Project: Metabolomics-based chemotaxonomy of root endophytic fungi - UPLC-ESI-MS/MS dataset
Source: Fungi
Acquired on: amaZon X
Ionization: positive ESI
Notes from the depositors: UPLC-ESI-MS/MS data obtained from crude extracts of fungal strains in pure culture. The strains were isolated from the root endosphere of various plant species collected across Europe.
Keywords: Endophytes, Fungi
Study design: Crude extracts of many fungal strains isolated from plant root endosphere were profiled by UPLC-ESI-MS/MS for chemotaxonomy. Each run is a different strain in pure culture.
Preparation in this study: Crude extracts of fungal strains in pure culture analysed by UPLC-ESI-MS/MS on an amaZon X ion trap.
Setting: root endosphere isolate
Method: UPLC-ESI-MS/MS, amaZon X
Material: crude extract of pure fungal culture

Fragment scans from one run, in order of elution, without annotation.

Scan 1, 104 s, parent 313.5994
109.0781 (22); 125.1158 (12); 137.0764 (29); 151.1122 (25); 169.0218 (13); 172.1113 (56); 186.9999 (16); 187.9906 (17); 206.9905 (12); 211.0272 (18); 227.1527 (61); 228.0811 (49); 229.0840 (12); 231.1092 (14); 235.0845 (20); 239.1114 (31); 252.9642 (22); 253.1349 (15); 257.1500 (52); 267.1811 (100); 277.1084 (19); 285.0569 (17); 292.1194 (17); 294.0262 (19); 294.8667 (24); 295.1930 (65); 297.0841 (36); 311.8030 (12).

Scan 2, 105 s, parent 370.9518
129.0515 (99); 133.0612 (34); 219.1482 (49); 229.1727 (66); 241.0412 (100); 259.0794 (95); 271.3363 (45); 275.0113 (93); 282.0392 (38); 294.7408 (34); 308.0106 (38); 308.8860 (43); 309.1902 (83); 310.1045 (58); 324.0446 (31); 327.0532 (46); 329.7526 (61); 335.0678 (80); 336.0254 (64); 337.1457 (48); 339.8267 (58); 347.9080 (67); 351.1411 (36); 352.1102 (44); 353.2313 (43); 354.4317 (35); 355.0163 (70); 362.0219 (33).

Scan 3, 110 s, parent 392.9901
149.0324 (35); 166.8613 (8); 173.0680 (9); 207.0866 (13); 211.0181 (10); 225.1918 (12); 251.0539 (16); 252.1586 (9); 267.1080 (26); 268.1183 (100); 269.1506 (41); 278.7791 (11); 278.9863 (11); 279.7641 (9); 284.3345 (10); 286.0218 (11); 308.1159 (9); 315.2718 (10); 333.2153 (18); 334.1421 (12); 335.1165 (13); 361.2631 (8); 365.1245 (12); 374.0626 (26); 375.0911 (11); 375.3588 (8); 376.2362 (16); 377.0136 (14).

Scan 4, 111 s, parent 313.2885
109.1335 (29); 137.1759 (35); 147.1156 (29); 157.1060 (22); 171.0840 (21); 175.1624 (52); 195.0218 (30); 204.0531 (24); 211.0221 (26); 219.2613 (30); 227.1339 (100); 228.1304 (25); 253.0977 (41); 256.9439 (27); 257.2581 (42); 266.0515 (28); 267.0920 (93); 268.1262 (62); 271.8082 (21); 279.1036 (30); 284.0535 (25); 285.0844 (22); 288.7405 (20); 294.0748 (58); 294.7603 (22); 295.1236 (73); 296.0427 (81); 297.0222 (38).

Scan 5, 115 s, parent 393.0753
134.0486 (36); 148.9486 (73); 166.9616 (15); 209.0990 (24); 249.1267 (40); 251.0224 (24); 262.7480 (18); 267.0960 (28); 268.1681 (100); 269.1344 (79); 281.1164 (14); 287.0534 (15); 291.0630 (17); 292.1945 (27); 294.9297 (21); 309.2996 (15); 313.3000 (17); 321.1407 (14); 334.0136 (23); 335.0814 (52); 350.8307 (18); 363.2127 (15); 373.1248 (23); 375.1979 (64); 376.2951 (44); 377.2547 (21); 389.8004 (20); 390.9854 (19).

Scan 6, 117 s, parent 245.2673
105.0793 (5); 120.0521 (49); 121.0415 (14); 125.9593 (18); 133.0772 (25); 134.9282 (8); 145.1715 (12); 160.8949 (6); 172.9926 (14); 187.2406 (25); 195.0527 (13); 198.8653 (7); 199.0609 (4); 199.8967 (18); 201.1206 (57); 203.0842 (22); 215.0475 (55); 216.0216 (9); 217.1137 (100); 220.8641 (9); 225.0849 (59); 225.9777 (11); 226.1869 (7); 227.0408 (86).

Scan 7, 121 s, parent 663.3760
300.1155 (5); 333.2408 (11); 335.2971 (7); 338.0301 (6); 354.8344 (5); 401.0842 (7); 408.1154 (5); 447.8980 (6); 495.2403 (43); 496.2608 (15); 539.9503 (7); 551.2966 (100); 552.3408 (43); 552.6665 (7); 569.9124 (6); 576.8348 (8); 588.5261 (7); 604.3450 (9); 607.2974 (97); 608.3235 (54); 608.7146 (7); 609.2704 (7); 610.1841 (6); 616.5051 (6); 640.2407 (6); 641.2359 (6); 652.7733 (11); 661.4287 (5).

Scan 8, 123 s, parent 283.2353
114.1468 (7); 126.0326 (15); 133.0226 (91); 133.1461 (15); 133.9598 (11); 135.0917 (21); 137.0494 (16); 139.0832 (7); 148.9901 (7); 151.0531 (6); 157.1280 (14); 163.0799 (7); 177.0440 (100); 191.1900 (20); 195.0666 (36); 207.1173 (14); 221.1217 (15); 227.0754 (8); 239.1338 (14); 240.1374 (9); 245.1881 (19); 247.2433 (95); 255.1756 (10); 263.1679 (66); 264.1240 (18); 265.1420 (86); 266.1207 (7); 266.2941 (9).

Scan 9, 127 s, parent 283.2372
129.0843 (5); 133.0702 (100); 135.1403 (11); 141.0842 (10); 149.0753 (7); 156.0841 (6); 163.1959 (6); 165.1968 (5); 177.1246 (56); 193.1442 (5); 195.0748 (5); 205.1781 (6); 207.0976 (6); 213.1092 (6); 235.9162 (6); 239.0753 (8); 240.1408 (6); 241.3053 (4); 247.1602 (33); 248.2023 (7); 251.0632 (7); 254.1155 (5); 262.8868 (5); 263.1958 (24); 265.2397 (22); 266.2076 (5).

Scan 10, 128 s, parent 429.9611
268.1379 (32); 268.3101 (30); 290.2091 (42); 310.0535 (100); 313.2064 (42); 316.0714 (38); 325.3237 (34); 332.0640 (41); 334.1293 (71); 336.0295 (40); 336.3381 (40); 338.0968 (81); 344.8662 (27); 355.9635 (27); 370.1737 (74); 376.9910 (40); 384.0847 (70); 385.1088 (30); 391.6804 (35); 401.2406 (35); 403.1087 (52); 404.6782 (30); 408.4124 (42); 408.9281 (31); 410.1798 (38); 411.1218 (60); 411.8650 (31); 412.0599 (36).

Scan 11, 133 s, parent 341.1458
123.1435 (38); 134.0527 (29); 149.0888 (28); 151.1888 (26); 165.1021 (28); 188.9907 (31); 205.0842 (28); 222.9911 (71); 231.1119 (26); 233.8967 (34); 239.9593 (32); 244.8394 (33); 245.8969 (30); 277.1801 (34); 283.8656 (28); 285.3347 (38); 297.9902 (40); 304.2466 (26); 309.9771 (30); 321.2236 (56); 322.0200 (91); 322.2108 (47); 322.9066 (58); 323.1310 (100); 324.0129 (42); 325.1755 (44); 334.0532 (32); 335.0225 (27).

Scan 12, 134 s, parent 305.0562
117.1468 (16); 132.0212 (9); 172.1152 (9); 200.0222 (12); 203.1781 (10); 209.1467 (20); 219.1465 (10); 221.9907 (14); 245.0219 (18); 257.0264 (33); 258.1471 (9); 259.0219 (11); 263.9604 (8); 271.1469 (10); 275.9062 (32); 276.7716 (15); 277.1805 (12); 280.7711 (100); 281.1044 (8); 281.8237 (13); 284.8099 (10); 285.1253 (9); 285.7202 (22); 286.1614 (33); 289.1469 (9); 289.8124 (13); 292.9278 (14); 300.0218 (19).

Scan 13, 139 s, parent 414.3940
132.1534 (30); 133.1209 (15); 176.0890 (100); 220.0501 (13); 220.2474 (12); 237.0217 (18); 264.0477 (42); 281.1781 (14); 285.0218 (20); 286.1154 (18); 287.1779 (27); 300.9653 (14); 308.1372 (52); 309.1120 (30); 312.8969 (18); 318.0847 (15); 335.9024 (15); 339.2095 (24); 359.0845 (12); 377.8411 (12); 384.7404 (12); 385.1169 (17); 392.6765 (15); 393.7799 (13); 394.8507 (15); 395.9946 (16); 397.1851 (38); 406.2718 (14).

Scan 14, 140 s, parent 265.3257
106.9594 (13); 109.1195 (13); 110.0213 (11); 113.1167 (16); 114.0754 (79); 125.9826 (13); 131.1062 (72); 149.0557 (16); 151.1461 (31); 160.0843 (16); 161.1488 (11); 166.0236 (25); 190.9279 (13); 205.0502 (13); 205.9453 (65); 206.1973 (47); 221.0695 (11); 223.1009 (23); 225.8654 (9); 227.2410 (36); 229.0514 (33); 236.9590 (12); 245.1484 (100); 246.2399 (53); 247.0689 (70); 247.8977 (17); 250.2403 (10); 263.7128 (12).

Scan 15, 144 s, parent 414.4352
176.0508 (37); 204.9648 (14); 220.0889 (100); 221.0531 (15); 264.1924 (21); 270.0223 (15); 281.0717 (18); 287.1470 (15); 289.2093 (33); 308.1044 (51); 308.9281 (13); 310.0885 (17); 324.3362 (14); 333.1156 (20); 336.0544 (21); 337.1792 (17); 352.1511 (28); 366.7095 (16); 367.8347 (13); 369.1230 (22); 369.8967 (15); 379.0215 (15); 385.0525 (16); 385.3088 (15); 392.1500 (15); 395.1500 (48); 396.1516 (32); 397.1831 (15).

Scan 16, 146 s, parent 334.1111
131.0216 (8); 209.9338 (12); 211.9298 (16); 214.1465 (9); 218.8344 (8); 230.0842 (10); 233.9842 (12); 245.9601 (16); 255.8969 (9); 261.9868 (11); 264.0071 (9); 275.0294 (12); 283.0694 (19); 283.9999 (10); 285.9191 (16); 289.1488 (12); 290.0070 (14); 309.8867 (18); 311.7093 (10); 314.2589 (100); 315.0795 (15); 316.0884 (17); 317.0818 (16); 317.3336 (10); 324.9595 (8); 328.0280 (11); 329.0109 (11); 330.8967 (9).

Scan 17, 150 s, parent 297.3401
103.0718 (100); 104.0844 (9); 119.0549 (16); 121.0627 (37); 146.9040 (11); 147.1332 (14); 163.1088 (16); 165.1428 (10); 175.0640 (60); 176.0325 (24); 179.9833 (42); 209.0907 (22); 239.0588 (12); 241.2093 (11); 251.0500 (17); 252.0388 (14); 252.8653 (10); 253.1216 (8); 253.8658 (13); 255.1476 (17); 266.2079 (9); 269.1602 (20); 277.0792 (14); 277.8412 (17); 277.9970 (11); 278.8397 (10); 279.1110 (53); 280.0914 (29).

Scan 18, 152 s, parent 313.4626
103.0951 (7); 109.1415 (5); 171.0494 (4); 186.9687 (6); 188.9637 (4); 211.0938 (5); 225.1675 (4); 227.9908 (5); 228.1686 (7); 243.0343 (5); 253.1827 (10); 254.2336 (6); 267.1870 (15); 277.0680 (8); 279.0492 (9); 284.0778 (4); 286.1118 (7); 295.2074 (8); 296.7956 (18); 297.0932 (100).

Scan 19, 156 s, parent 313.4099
109.0685 (7); 123.1661 (5); 133.0308 (5); 173.0776 (4); 212.2714 (4); 227.0856 (6); 257.0961 (7); 267.1013 (15); 268.1221 (6); 271.1785 (5); 279.1373 (7); 294.9551 (15); 295.1769 (10); 297.0640 (100); 298.2404 (4).

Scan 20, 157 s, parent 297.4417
103.0282 (47); 133.0504 (35); 146.9254 (23); 153.0628 (44); 163.0209 (15); 164.8349 (26); 175.0970 (25); 177.1081 (45); 179.9819 (49); 182.9715 (18); 191.0743 (28); 191.8072 (20); 239.0797 (24); 239.8655 (22); 250.9969 (37); 252.1107 (20); 253.0555 (26); 260.9910 (17); 261.2754 (21); 268.1287 (23); 270.0437 (49); 272.7180 (17); 277.2101 (18); 278.0602 (19); 279.0089 (100); 279.2007 (55); 279.8895 (34); 280.1913 (50).

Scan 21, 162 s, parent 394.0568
150.0139 (33); 198.9461 (35); 207.0531 (20); 223.1784 (32); 237.0958 (37); 239.1068 (24); 251.1676 (39); 267.2305 (30); 268.1084 (100); 269.1419 (87); 270.1307 (26); 283.2289 (19); 307.6780 (17); 308.1574 (28); 323.2148 (28); 335.0329 (60); 347.9259 (18); 353.8575 (22); 358.9597 (22); 363.1200 (18); 369.8836 (23); 372.8031 (19); 373.7599 (19); 374.9269 (30); 375.2751 (55); 376.2564 (32); 377.2196 (56); 377.8760 (19).

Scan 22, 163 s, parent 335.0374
117.9282 (39); 159.0243 (29); 206.0294 (37); 209.1122 (31); 209.9406 (100); 211.9935 (61); 224.0459 (47); 225.9106 (35); 229.0266 (61); 237.9241 (74); 241.9865 (37); 249.9996 (80); 275.1439 (59); 281.0842 (40); 285.9282 (52); 290.0104 (57); 290.7441 (47); 292.1081 (33); 300.0582 (50); 300.3401 (40); 307.2178 (38); 312.1475 (41); 313.0693 (29); 314.9959 (41); 315.2756 (50); 316.0010 (35); 317.1160 (73); 331.0821 (30).

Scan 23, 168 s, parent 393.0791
148.9897 (23); 166.9496 (11); 183.0898 (9); 195.0238 (9); 211.0820 (10); 241.1014 (12); 244.2405 (9); 253.0694 (19); 267.1548 (36); 268.1488 (100); 269.1403 (26); 278.7575 (15); 279.0215 (17); 293.1469 (10); 309.1857 (12); 309.8506 (31); 334.2357 (10); 351.3031 (10); 371.4107 (13); 371.9843 (24); 372.6960 (15); 373.6665 (9); 374.2978 (21); 375.1354 (17); 375.9226 (17); 376.2847 (13); 377.3299 (17); 380.2728 (12).

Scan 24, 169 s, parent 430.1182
133.1285 (31); 146.9794 (40); 162.8969 (22); 216.1429 (32); 292.8974 (27); 297.9907 (22); 310.0395 (100); 311.1318 (26); 332.1417 (24); 333.1323 (29); 334.1099 (70); 339.9431 (38); 350.2407 (23); 356.0782 (31); 366.1154 (23); 369.9600 (56); 383.0944 (29); 383.7749 (25); 386.1422 (39); 404.2187 (31); 404.8349 (28); 406.0230 (27); 407.1659 (32); 411.0446 (32); 411.2990 (57); 411.8419 (53); 412.0654 (54); 417.3371 (24).

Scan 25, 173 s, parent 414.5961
154.1040 (8); 172.0375 (17); 177.1468 (9); 201.0846 (22); 227.0432 (16); 228.0929 (83); 245.1183 (100); 264.1109 (22); 295.1913 (19); 296.1782 (7); 309.0934 (7); 316.1156 (7); 335.0868 (21); 336.0952 (7); 352.0211 (10); 353.1345 (7); 353.6780 (7); 379.1579 (7); 384.9281 (12); 385.9799 (11); 386.9539 (8); 391.9455 (10); 395.0867 (20); 396.1068 (57); 397.1295 (68); 398.2137 (27); 411.9921 (10); 413.0506 (9).

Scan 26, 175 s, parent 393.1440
134.0275 (10); 148.9586 (50); 173.0531 (14); 211.1174 (9); 225.1474 (9); 228.1543 (11); 251.2196 (16); 260.7752 (15); 267.1340 (43); 268.1104 (100); 269.1216 (25); 278.7179 (18); 279.0898 (11); 295.2274 (10); 322.2199 (10); 333.2390 (9); 335.2350 (26); 336.2210 (9); 348.0886 (9); 360.2720 (10); 366.7590 (11); 370.8989 (16); 375.1517 (31); 376.1493 (23); 376.3241 (9); 377.1631 (10); 377.7468 (9); 383.3365 (8).

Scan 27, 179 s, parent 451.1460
124.9587 (35); 133.0965 (90); 168.9296 (70); 169.0588 (20); 176.9504 (58); 177.1521 (23); 212.9590 (54); 231.0251 (18); 239.0867 (20); 256.9737 (65); 257.9750 (26); 282.8971 (21); 301.0371 (100); 332.2326 (16); 336.9596 (17); 345.1224 (77); 353.1765 (22); 363.1263 (35); 387.9751 (22); 395.9904 (17); 400.3344 (25); 407.1134 (66); 412.7405 (16); 413.1187 (15); 432.0544 (33); 432.7730 (23); 434.2555 (30); 441.9931 (19).

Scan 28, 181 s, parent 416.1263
153.9122 (5); 155.0656 (7); 172.0617 (7); 173.1043 (4); 228.0480 (37); 229.0641 (9); 245.0769 (100); 246.0842 (7); 322.0034 (5); 328.3656 (7); 343.1158 (5); 367.2027 (7); 371.1421 (15); 381.0292 (6); 387.1761 (17); 392.2256 (7); 393.2012 (7); 394.6657 (5); 395.3980 (6); 396.2177 (71); 397.1329 (31); 398.1047 (16); 399.0820 (9); 400.0931 (7); 400.4309 (5); 407.9308 (13); 410.2113 (6); 412.8360 (12).

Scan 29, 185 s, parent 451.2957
133.0592 (100); 168.9769 (54); 176.9197 (50); 212.9622 (24); 221.1359 (26); 257.0148 (94); 283.1851 (11); 301.0483 (81); 301.9917 (16); 309.0541 (12); 330.7406 (16); 344.9688 (60); 375.0222 (18); 379.2406 (10); 407.0782 (28); 407.2475 (10); 411.8342 (11); 423.1740 (12); 427.8354 (25); 431.8224 (19); 432.3235 (11); 432.5239 (15); 433.0489 (28); 434.1712 (32); 435.0535 (16); 438.9594 (13); 439.7762 (10); 443.1801 (18).

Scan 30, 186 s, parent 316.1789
100.1247 (20); 103.0307 (44); 114.9668 (20); 123.0899 (100); 176.1153 (36); 194.9281 (20); 199.0532 (19); 211.1611 (29); 215.1780 (19); 218.2407 (32); 219.8969 (21); 229.2535 (24); 231.0831 (32); 255.0295 (57); 256.3014 (26); 257.9596 (37); 268.8966 (21); 272.2120 (24); 281.2094 (22); 284.8076 (21); 288.9262 (33); 296.1140 (64); 296.3248 (75); 297.0657 (69); 297.8186 (19); 298.9381 (49); 299.1234 (45); 299.2754 (30).
